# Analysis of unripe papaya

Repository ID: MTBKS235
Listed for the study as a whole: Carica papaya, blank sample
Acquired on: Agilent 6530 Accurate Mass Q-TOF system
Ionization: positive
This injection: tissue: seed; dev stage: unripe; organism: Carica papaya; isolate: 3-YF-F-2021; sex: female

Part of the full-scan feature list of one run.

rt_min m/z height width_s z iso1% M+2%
35.59 103.955 1.3e3 18 - - -
35.59 261.110 1.4e3 3 - - -
35.59 230.247 1.3e3 2 - - -
35.60 130.048 1.3e3 2 - - -
35.60 370.427 1.2e3 6 - - -
35.61 457.281 1.4e3 2 - - -
35.61 616.459 1.2e3 22 - - -
35.62 663.453 1.1e3 19 - - -
35.64 172.096 2.3e3 26 - - -
35.64 452.331 1.7e3 5 - - -
35.64 493.351 1.3e3 6 - - -
35.65 130.049 1.5e3 1 - - -
35.65 117.092 1.4e3 10 - - -
35.65 457.276 1.6e3 17 - - -
35.65 193.143 1.1e3 20 - - -
35.66 226.177 1.5e3 3 - - -
35.68 115.084 1.2e3 2 - - -
35.69 226.178 1.3e3 6 - - -
35.69 333.299 1.2e3 9 - - -
35.69 441.298 2.2e3 2 - - -
35.69 433.331 1.3e3 3 - - -
35.70 440.354 1.2e3 8 - - -
35.70 244.186 1.1e3 1 - - -
35.71 304.295 1.2e3 7 - - -
35.71 130.050 1.5e3 6 - - -
35.71 127.147 1.5e3 34 - - -
35.71 155.153 1.1e3 4 - - -
35.71 405.296 1.3e3 9 - - -
35.72 341.392 1.3e3 3 - - -
35.73 207.159 1.3e3 11 - - -
35.74 727.600 1.6e3 6 - - -
35.74 331.281 2.3e3 5 - - -
35.74 452.322 1.5e3 6 - - -
35.75 728.597 1.2e3 4 - - -
35.76 172.131 1.2e3 2 - - -
35.77 371.432 2.1e3 6 - - -
35.77 133.064 1.7e3 8 - - -
35.77 341.395 1.4e3 5 - - -
35.78 155.145 1.2e3 3 - - -
35.78 284.325 1.3e3 2 - - -
